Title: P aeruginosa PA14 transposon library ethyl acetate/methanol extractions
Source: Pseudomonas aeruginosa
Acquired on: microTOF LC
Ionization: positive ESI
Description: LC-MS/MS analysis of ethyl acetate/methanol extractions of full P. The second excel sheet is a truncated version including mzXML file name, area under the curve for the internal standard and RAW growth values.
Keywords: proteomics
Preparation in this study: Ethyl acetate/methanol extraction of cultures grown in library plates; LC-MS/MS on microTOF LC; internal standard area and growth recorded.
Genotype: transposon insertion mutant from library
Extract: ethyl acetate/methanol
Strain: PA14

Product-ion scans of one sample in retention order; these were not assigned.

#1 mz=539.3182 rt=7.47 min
#m/z | relative abundance
497.2815 | 100.0
498.2850 | 45.5
441.2159 | 38.5
536.6193 | 11.0
236.0603 | 10.1
537.4253 | 10.1
123.1103 | 9.8
205.1403 | 9.3
258.1437 | 8.4
315.3034 | 7.9
413.2449 | 7.9
230.1531 | 7.6
515.2838 | 7.6
288.0315 | 7.3
288.1830 | 7.3
255.2278 | 6.7
185.0785 | 6.5
273.2015 | 6.5
332.1261 | 6.5
442.2235 | 6.2
494.6044 | 6.2
537.6174 | 5.9
385.1485 | 5.6
459.2121 | 5.6
497.8900 | 3.9
497.5923 | 3.7

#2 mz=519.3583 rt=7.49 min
#m/z | relative abundance
519.3635 | 100.0
407.2420 | 40.6
408.2340 | 5.1
517.3898 | 3.5
295.1228 | 2.2
409.2364 | 1.9
303.3302 | 1.7
250.1507 | 1.4
273.2111 | 1.4
331.2891 | 1.4
351.1743 | 1.4
307.1113 | 1.3
364.1810 | 1.2
163.1046 | 1.2
510.0312 | 1.2
251.0605 | 1.1
109.0984 | 1.0
416.4242 | 1.0
290.0245 | 1.0
323.2291 | 1.0
363.1554 | 1.0
130.1529 | 0.9
475.3587 | 0.9
277.1021 | 0.9
473.3735 | 0.9
463.2942 | 0.8
165.1215 | 0.8
175.0628 | 0.8

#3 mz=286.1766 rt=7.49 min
#m/z | relative abundance
175.0620 | 100.0
186.0570 | 96.1
188.0652 | 69.9
147.0659 | 43.2
176.0698 | 30.9
202.0854 | 28.5
187.0535 | 19.9
174.0543 | 17.0
159.0708 | 13.9
189.0821 | 13.9
184.0791 | 12.8
146.0599 | 12.0
200.0687 | 10.5
227.0780 | 9.9
177.0758 | 9.4
185.1213 | 9.4
284.3427 | 8.9
199.0953 | 8.6
284.2030 | 8.1
133.0411 | 7.9
170.1057 | 7.9
216.1007 | 7.9
244.1285 | 7.9
230.1040 | 7.6
130.0621 | 7.3
160.1145 | 7.1
214.0815 | 6.8
162.0561 | 6.0

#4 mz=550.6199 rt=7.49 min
#m/z | relative abundance
550.6250 | 100.0
298.3484 | 23.7
296.3358 | 3.3
487.9626 | 2.6
299.3535 | 2.6
547.3336 | 2.4
512.4380 | 2.3
291.2415 | 2.0
217.1890 | 1.8
449.3528 | 1.7
170.0974 | 1.5
287.1935 | 1.5
214.2121 | 1.4
380.2281 | 1.4
256.0525 | 1.4
162.1210 | 1.3
296.2010 | 1.3
514.4456 | 1.3
190.0801 | 1.2
350.2909 | 1.2
505.3778 | 1.2
533.5443 | 1.2
547.4990 | 1.1
548.3766 | 1.0

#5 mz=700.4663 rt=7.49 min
#m/z | relative abundance
528.3263 | 100.0
320.1491 | 45.0
274.1418 | 41.9
256.1371 | 41.5
228.1358 | 26.6
529.3245 | 26.6
416.2065 | 24.5
247.1377 | 20.2
641.4674 | 20.2
246.1496 | 19.5
260.1589 | 18.4
342.1229 | 18.4
358.1967 | 18.1
302.1324 | 17.7
321.1537 | 16.7
640.4586 | 16.3
230.1392 | 13.5
292.1541 | 13.1
219.1273 | 12.4
294.1532 | 12.4
226.0706 | 12.1
284.1278 | 12.1
173.0508 | 11.7
211.1260 | 11.7
588.3388 | 11.7
149.0919 | 11.0
169.1095 | 11.0
209.0657 | 11.0

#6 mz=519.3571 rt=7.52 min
#m/z | relative abundance
519.3600 | 100.0
407.2414 | 30.7
408.2428 | 15.1
517.3531 | 7.4
516.4337 | 5.6
130.1602 | 5.1
181.0506 | 3.7
411.1214 | 3.6
277.0677 | 3.1
359.7791 | 3.1
333.1714 | 2.9
410.2560 | 2.8
198.0358 | 2.7
298.3469 | 2.7
415.2546 | 2.7
363.1844 | 2.6
476.4993 | 2.6
480.3473 | 2.4

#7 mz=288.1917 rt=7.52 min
#m/z | relative abundance
288.1957 | 100.0
286.1807 | 48.7
175.0616 | 24.9
186.0564 | 21.3
188.0698 | 19.1
176.0611 | 16.0
202.0824 | 11.0
187.0577 | 9.2
159.0678 | 7.6
146.0610 | 6.2
174.0524 | 6.2
147.0616 | 5.4
216.1008 | 4.8
198.0896 | 4.4
130.0687 | 4.3
162.0481 | 3.7
161.0597 | 3.4
172.0734 | 3.4
214.0909 | 3.4
144.0453 | 2.9
173.0882 | 2.9
229.1093 | 2.7
184.0707 | 2.6
167.0685 | 2.5
177.0759 | 2.5
189.0731 | 2.5
268.1775 | 2.3
268.3027 | 2.3

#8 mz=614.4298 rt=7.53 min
#m/z | relative abundance
614.4382 | 100.0
502.3116 | 21.4
390.1909 | 9.1
503.3092 | 9.0
573.3091 | 5.8
149.0530 | 4.9
205.1398 | 3.8
295.1381 | 3.8
504.3108 | 3.7
200.0952 | 3.6
273.2534 | 3.6
391.1942 | 2.7
186.9471 | 2.6
204.1459 | 2.6
274.1855 | 2.5
348.9800 | 2.4
354.8511 | 2.4
527.8326 | 2.4
240.1019 | 2.3
275.9045 | 2.3
490.3877 | 2.3
612.3314 | 2.3
577.3311 | 2.2
558.4007 | 2.1

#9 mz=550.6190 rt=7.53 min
#m/z | relative abundance
550.6265 | 100.0
298.3477 | 18.2
296.3365 | 3.2
537.9116 | 3.0
299.3340 | 2.2
325.9164 | 2.2
419.2397 | 1.9
497.2831 | 1.8
303.1527 | 1.8
137.1380 | 1.7
547.3484 | 1.7
291.1873 | 1.5
498.2672 | 1.4
453.3155 | 1.4
441.2104 | 1.3
282.3258 | 1.2
548.5861 | 1.1

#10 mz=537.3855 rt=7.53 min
#m/z | relative abundance
537.3926 | 100.0
258.1376 | 4.9
251.9890 | 4.6
535.2866 | 4.2
284.1710 | 3.7
145.0109 | 3.6
83.0323 | 3.2
534.3873 | 3.2
217.1985 | 2.7
185.1474 | 2.6
284.2999 | 2.5
369.1867 | 2.5
493.3423 | 2.5
371.0372 | 2.4
379.2098 | 2.4
508.2336 | 2.4

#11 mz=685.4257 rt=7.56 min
#m/z | relative abundance
685.4353 | 100.0
353.1970 | 1.3
262.1375 | 1.2
608.4051 | 1.2
626.1324 | 1.2
473.3057 | 1.2
552.3292 | 1.1
553.3264 | 1.1
282.2837 | 1.1
611.0403 | 1.0
683.4268 | 0.9
130.1606 | 0.9
278.1119 | 0.9
384.1546 | 0.9
496.2592 | 0.9
90.9735 | 0.8
337.1867 | 0.8
327.0921 | 0.8
495.2567 | 0.8
551.3303 | 0.8
573.2761 | 0.8
609.3871 | 0.8
610.4103 | 0.7
587.2482 | 0.6
664.4543 | 0.6
383.1433 | 0.6
683.6285 | 0.5

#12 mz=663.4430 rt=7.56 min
#m/z | relative abundance
439.2032 | 100.0
551.3260 | 99.5
495.2658 | 99.2
383.1422 | 83.8
496.2710 | 47.4
607.3892 | 40.7
552.3332 | 32.3
327.0728 | 28.4
440.2052 | 28.1
384.1414 | 27.0
147.1143 | 21.7
608.3976 | 20.9
307.1106 | 18.9
497.2614 | 15.6
251.0496 | 13.6
363.1699 | 12.3
346.3188 | 8.4
232.1300 | 7.5
547.4160 | 7.5
331.8473 | 7.0
252.0605 | 6.7
508.3930 | 6.1
396.2360 | 5.9
609.3904 | 5.9
659.4619 | 5.3
661.4857 | 5.0
551.9625 | 4.7
553.3140 | 4.2

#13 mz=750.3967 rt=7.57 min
#m/z | relative abundance
709.3821 | 100.0
710.3815 | 78.1
711.3809 | 38.4
693.3523 | 16.2
88.1085 | 12.1
712.3617 | 11.0
653.3148 | 9.3
694.3471 | 8.8
372.3039 | 5.4
637.2902 | 5.2
609.2769 | 4.9
748.5257 | 4.7
685.4058 | 4.6
495.2866 | 4.4
439.1922 | 4.3
631.4365 | 4.3
458.2428 | 4.1
562.0683 | 4.1
710.6207 | 4.1
521.2064 | 3.6
555.1985 | 3.6
331.1394 | 3.5
695.3394 | 3.5
580.7172 | 3.3
686.4197 | 3.3
748.0823 | 3.3
442.2833 | 3.1
351.0798 | 3.0

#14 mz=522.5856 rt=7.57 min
#m/z | relative abundance
522.5916 | 100.0
270.3094 | 15.6
479.3432 | 7.6
271.3083 | 7.4
484.3943 | 6.9
298.3543 | 6.7
268.2972 | 5.3
181.1626 | 4.8
520.3649 | 4.4
519.3510 | 3.8

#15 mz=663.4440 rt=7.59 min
#m/z | relative abundance
495.2639 | 100.0
551.3243 | 74.8
439.2015 | 57.8
607.3868 | 36.8
383.1375 | 34.4
496.2684 | 26.9
552.3268 | 21.5
327.0746 | 13.2
440.2025 | 12.5
608.4001 | 12.1
384.1475 | 10.7
497.2667 | 6.7
328.0816 | 6.1
663.4539 | 5.4
363.1628 | 4.9
609.4024 | 4.8
553.3259 | 4.7
161.1324 | 3.4
441.2193 | 2.8
364.1689 | 2.8
385.1508 | 2.7
553.5635 | 2.6
251.0465 | 2.5
338.1579 | 2.5
383.3543 | 2.4
537.1725 | 2.4
307.1100 | 2.3
308.1115 | 2.3

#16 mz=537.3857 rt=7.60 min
#m/z | relative abundance
537.3901 | 100.0
85.0952 | 3.8
359.8031 | 3.0
475.3727 | 3.0

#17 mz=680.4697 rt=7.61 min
#m/z | relative abundance
495.2636 | 100.0
607.3878 | 57.2
439.2014 | 56.6
551.3297 | 46.9
496.2671 | 41.4
663.4443 | 27.9
608.3904 | 27.3
552.3251 | 18.8
327.0739 | 15.8
609.3934 | 14.1
677.5124 | 13.2
383.1423 | 12.3
517.6603 | 11.1
677.3869 | 10.0
678.4086 | 9.7
607.5457 | 9.1
384.1660 | 7.9
648.3182 | 7.9
610.4242 | 7.3
252.0396 | 6.7
251.0589 | 6.2
664.4626 | 5.9
328.0833 | 5.6
664.1403 | 5.6
666.4788 | 5.6
631.4072 | 4.7

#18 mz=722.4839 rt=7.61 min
#m/z | relative abundance
685.4338 | 100.0
495.2644 | 75.6
551.3284 | 42.6
439.1969 | 41.6
607.3857 | 36.5
552.3285 | 25.4
496.2637 | 18.9
608.3926 | 18.9
664.4466 | 18.6
440.1908 | 15.8
384.1410 | 14.0
497.2693 | 10.0
383.1454 | 9.6
663.4425 | 9.5
686.4387 | 7.9
553.3399 | 7.0
396.7609 | 5.8
530.8388 | 5.1
327.0623 | 4.9
704.9443 | 4.7
720.4803 | 4.6
215.1180 | 4.2
307.1165 | 3.9
720.0184 | 3.9
549.3698 | 3.5
609.3941 | 2.8

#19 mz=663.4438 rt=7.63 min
#m/z | relative abundance
495.2591 | 100.0
551.3239 | 59.9
439.1969 | 45.6
496.2686 | 22.3
383.1373 | 21.9
607.3904 | 20.8
552.3259 | 20.5
440.1990 | 14.2
608.3870 | 10.3
384.1425 | 9.0
327.0771 | 7.8
497.2650 | 5.6
663.4497 | 4.8
441.2046 | 3.9
363.1686 | 3.8
251.0538 | 3.1
328.0816 | 2.7
553.3274 | 2.3
661.4467 | 2.0
609.3864 | 1.9
307.1125 | 1.7
278.1420 | 1.5
582.4351 | 1.5
648.3972 | 1.3
385.1343 | 1.2
179.1082 | 1.1
439.4791 | 1.1
572.3266 | 1.1

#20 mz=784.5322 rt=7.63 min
#m/z | relative abundance
122.0971 | 100.0
123.0945 | 14.6
495.2529 | 12.1
124.0874 | 8.0
287.9864 | 6.6
97.9410 | 6.1
118.0862 | 6.1
125.0835 | 5.6
123.1661 | 5.5
551.3220 | 5.3
552.3083 | 5.3
663.4604 | 4.8
116.1181 | 4.7
578.3351 | 4.7
157.1117 | 4.3
306.8362 | 3.8
607.3781 | 3.7
348.0506 | 3.5
608.3824 | 2.5

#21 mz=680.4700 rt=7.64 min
#m/z | relative abundance
495.2624 | 100.0
607.3882 | 83.4
551.3220 | 64.5
439.2017 | 44.4
608.3966 | 44.4
663.4508 | 30.4
496.2705 | 25.2
552.3183 | 20.3
383.1356 | 16.6
677.4195 | 13.8
358.7266 | 10.9
440.2004 | 10.9
664.4517 | 10.0
522.0620 | 9.7
519.0081 | 9.5
553.3146 | 9.5
147.1133 | 8.0
665.4805 | 7.5
574.4023 | 7.2
383.3031 | 6.6
251.0480 | 6.3
573.3945 | 6.3
609.4364 | 6.0

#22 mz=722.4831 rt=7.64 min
#m/z | relative abundance
685.4299 | 100.0
495.2573 | 70.4
496.2680 | 56.2
607.3846 | 46.6
439.1988 | 45.3
551.3228 | 44.6
663.4442 | 27.2
608.3777 | 20.6
553.3321 | 18.9
552.3204 | 13.3
664.4523 | 13.3
383.1355 | 12.4
440.2020 | 9.0
275.1100 | 6.4
609.3877 | 6.4
657.4202 | 6.0
327.0724 | 5.8
497.2983 | 5.6
686.4201 | 5.4
363.1666 | 4.3
498.2796 | 4.1
534.2938 | 4.1
539.5814 | 4.1

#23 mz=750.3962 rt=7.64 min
#m/z | relative abundance
709.3750 | 100.0
710.3733 | 31.6
711.3739 | 28.2
88.1081 | 24.0
712.3782 | 16.5
523.2132 | 11.5
284.7397 | 8.4
748.5027 | 8.4
686.4154 | 7.8
521.2177 | 7.3
227.2117 | 7.0
582.2813 | 7.0
694.3511 | 6.7
275.0888 | 6.1
711.7106 | 6.1
365.0684 | 5.9
693.3483 | 5.9
747.4674 | 5.6
696.3604 | 4.5

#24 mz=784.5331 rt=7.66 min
#m/z | relative abundance
122.0968 | 100.0
123.0970 | 17.8
124.0843 | 15.6
663.4469 | 5.0
608.3925 | 4.6
439.2029 | 4.0
607.3799 | 3.8
551.3269 | 3.6
439.2964 | 2.9
495.2578 | 2.9
440.2187 | 2.6
273.1998 | 2.4
116.1388 | 2.1
781.4971 | 2.1

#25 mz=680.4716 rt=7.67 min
#m/z | relative abundance
495.2590 | 100.0
551.3236 | 77.6
439.1945 | 38.7
607.3890 | 35.8
663.4523 | 29.3
496.2643 | 21.3
552.3408 | 21.0
608.3876 | 16.3
383.1450 | 15.2
307.1076 | 10.5
650.7041 | 9.0
508.3612 | 8.3
497.2610 | 7.6
440.2047 | 7.4
664.4601 | 7.2
609.3854 | 7.0
384.1427 | 6.9
553.3224 | 6.9
628.1558 | 6.5
663.0380 | 6.1
466.3257 | 6.0
677.4201 | 5.8
631.4156 | 5.2
363.1631 | 4.7
327.1016 | 4.0
279.1103 | 3.8
678.3899 | 3.8
297.1444 | 3.4

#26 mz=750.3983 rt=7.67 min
#m/z | relative abundance
709.3719 | 100.0
711.3796 | 45.3
710.3759 | 29.5
88.1088 | 19.8
712.3666 | 12.7
693.3281 | 8.9
390.1975 | 5.1
583.0200 | 4.1
333.0889 | 3.8
527.2452 | 3.7
265.1787 | 3.6
597.2498 | 3.6
322.2548 | 3.1
269.1063 | 2.9
551.3269 | 2.9
709.6067 | 2.9
272.0841 | 2.7
441.3294 | 2.7
653.3033 | 2.7
695.3507 | 2.7
521.2331 | 2.5
401.1009 | 2.4
488.1724 | 2.4
685.4076 | 2.3
694.3556 | 2.0
713.0992 | 1.8

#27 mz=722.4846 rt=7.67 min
#m/z | relative abundance
685.4344 | 100.0
551.3258 | 40.7
495.2614 | 28.9
607.3891 | 22.4
439.1995 | 20.0
496.2625 | 13.7
686.4266 | 13.3
552.3239 | 11.6
608.3944 | 8.0
663.4504 | 7.3
440.1998 | 7.2
481.3939 | 5.2
497.2679 | 5.2
383.1610 | 4.6
291.2407 | 4.1
258.1469 | 4.0
440.0983 | 3.9
553.3091 | 3.2
609.3758 | 3.2
685.6865 | 3.1
290.1322 | 3.0
686.7496 | 3.0
720.4095 | 3.0
384.1522 | 2.8
374.2597 | 2.7
441.2027 | 2.6
447.7263 | 2.6
666.4563 | 2.6

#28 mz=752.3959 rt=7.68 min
#m/z | relative abundance
709.3778 | 100.0
711.3806 | 67.5
710.3813 | 49.1
712.3734 | 20.7
693.3484 | 14.9
685.4301 | 7.3
713.3690 | 7.1
695.3480 | 6.7
489.7510 | 6.0
88.1088 | 4.4
173.1279 | 4.2
654.3187 | 4.2
299.0482 | 4.1
447.1331 | 4.1
148.1201 | 3.8
533.6163 | 3.8
611.3833 | 3.8
694.3497 | 3.8
116.1388 | 3.5
359.2460 | 3.5
505.2141 | 3.5
149.0914 | 3.1
521.2334 | 3.1
377.1137 | 3.0
91.0946 | 2.7
247.0546 | 2.7
334.0784 | 2.7
369.1843 | 2.7

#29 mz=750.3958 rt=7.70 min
#m/z | relative abundance
709.3743 | 100.0
711.3803 | 55.0
710.3821 | 47.2
712.3786 | 16.3
693.3470 | 15.7
631.4193 | 9.5
694.3341 | 6.2
269.0927 | 5.8
653.3190 | 5.8
695.3527 | 4.7
711.2277 | 4.6
487.1914 | 4.0
521.2291 | 4.0
420.2561 | 3.8
710.7868 | 3.8
88.1104 | 3.5
685.4432 | 3.0
687.4016 | 2.9
260.0657 | 2.8
333.0541 | 2.8
335.0625 | 2.7
656.0648 | 2.7
351.0659 | 2.6
388.1827 | 2.6
331.1375 | 2.5
457.2719 | 2.5
216.9255 | 2.4
713.3430 | 2.4

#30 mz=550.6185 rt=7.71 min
#m/z | relative abundance
550.6254 | 100.0
298.3513 | 10.0
147.1212 | 6.7
296.3320 | 5.0
548.6664 | 4.8
378.3651 | 4.7
279.1317 | 4.3
394.4524 | 4.3
548.3976 | 4.3
229.1472 | 4.1
547.3726 | 4.1
269.2215 | 3.6
548.9501 | 3.3
